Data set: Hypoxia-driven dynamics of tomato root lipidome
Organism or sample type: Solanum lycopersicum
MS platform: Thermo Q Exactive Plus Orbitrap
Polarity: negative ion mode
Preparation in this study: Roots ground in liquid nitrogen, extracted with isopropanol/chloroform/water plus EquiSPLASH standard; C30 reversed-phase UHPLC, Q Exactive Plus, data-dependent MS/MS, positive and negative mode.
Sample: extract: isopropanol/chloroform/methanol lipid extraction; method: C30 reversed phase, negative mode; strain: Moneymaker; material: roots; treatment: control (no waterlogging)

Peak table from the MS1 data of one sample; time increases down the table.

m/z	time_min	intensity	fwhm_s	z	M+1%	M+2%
332.8268	20.28	1.1e5	61	-	-	-
192.8898	20.28	1.0e5	45	-	-	-
209.8494	20.28	6.6e4	30	-	-	-
322.7978	20.28	6.6e4	51	-	-	-
240.8251	20.28	6.6e4	35	-	-	-
150.8885	20.28	6.1e4	33	-	-	-
319.8729	20.28	5.8e4	11	-	-	-
222.8779	20.31	4.3e5	432	-	-	-
333.8561	20.31	2.7e5	158	-	-	-
157.9000	20.31	2.2e5	269	-	-	-
224.8800	20.31	1.7e5	300	-	-	-
332.8552	20.31	1.7e5	27	-	-	-
187.8881	20.31	1.3e5	365	-	-	-
116.9230	20.31	1.1e5	32	-	-	-
280.8985	20.31	9.5e4	18	-	-	-
183.9338	20.31	6.7e4	8	-	-	-
251.8854	20.31	6.7e4	27	-	-	-
526.3334	20.31	6.4e4	11	-	-	-
275.8959	20.31	6.3e4	11	-	-	-
330.8572	20.33	2.3e5	62	-	-	-
116.9327	20.33	9.0e4	37	-	-	-
860.6383	20.33	6.5e4	10	-	-	-
712.6106	20.36	8.4e4	13	-	-	-
100.9246	20.39	5.8e5	30	-	-	-
112.9804	20.39	2.0e5	32	-	-	-
142.9794	20.39	6.2e4	33	-	-	-
228.9055	20.41	2.1e5	317	-	-	-
212.8491	20.41	9.9e4	46	-	-	-
144.9799	20.41	7.7e4	6	-	-	-
784.5868	20.44	6.2e5	10	1	44	13
158.9678	20.44	1.8e5	40	-	-	-
115.9153	20.44	1.7e5	21	-	-	-
214.9089	20.44	1.2e5	83	-	-	-
115.9609	20.44	1.2e5	18	-	-	-
159.0411	20.44	9.6e4	18	-	-	-
158.8923	20.44	9.1e4	32	-	-	-
555.4358	20.44	7.5e4	11	-	-	-
341.2399	20.44	7.0e4	19	-	-	-
206.8504	20.44	6.2e4	33	-	-	-
130.9278	20.46	4.9e5	69	-	-	-
